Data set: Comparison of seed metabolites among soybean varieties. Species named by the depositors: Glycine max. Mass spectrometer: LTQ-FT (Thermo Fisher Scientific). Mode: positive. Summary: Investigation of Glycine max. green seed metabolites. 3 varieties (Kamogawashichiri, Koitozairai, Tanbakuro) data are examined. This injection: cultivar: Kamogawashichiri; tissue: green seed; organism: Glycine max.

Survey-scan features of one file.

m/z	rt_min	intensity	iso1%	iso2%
378.015	28.10	2.4e3	-	-
478.135	28.10	2.0e3	-	-
1102.536	28.10	1.3e3	-	-
1261.620	28.15	4.0e3	-	-
1102.617	28.15	1.8e3	-	-
235.184	28.19	2.3e3	-	-
773.550	28.19	2.3e3	-	-
773.147	28.19	2.2e3	-	-
304.641	28.19	1.3e3	-	-
810.828	28.19	1.3e3	-	-
378.039	28.24	3.4e3	-	-
811.390	28.24	1.1e3	-	-
188.017	28.24	9.9e2	-	-
687.257	28.37	2.9e3	-	-
1119.820	28.37	1.1e3	-	-
687.857	28.42	2.5e3	-	-
807.369	28.42	1.4e3	-	-
980.940	28.42	1.3e3	-	-
773.349	28.46	2.7e3	-	-
1118.774	28.46	2.4e3	-	-
966.684	28.46	2.3e3	-	-
236.184	28.46	2.1e3	-	-
541.281	28.46	1.7e3	-	-
609.229	28.46	1.4e3	-	-
610.260	28.46	1.3e3	-	-
405.197	28.46	1.1e3	-	-
469.354	28.51	3.1e3	-	-
784.554	28.51	2.1e3	-	-
1102.789	28.51	1.5e3	-	-
1132.745	28.51	1.4e3	-	-
811.373	28.51	1.2e3	-	-
1118.552	28.51	1.2e3	-	-
1139.654	28.56	5.1e3	73	-
609.307	28.56	2.6e3	30	-
609.266	28.56	1.9e3	-	-
939.496	28.60	5.4e3	-	-
540.948	28.60	2.4e3	-	-
1119.694	28.60	2.0e3	-	-
378.029	28.60	1.8e3	-	-
966.434	28.60	1.8e3	-	-
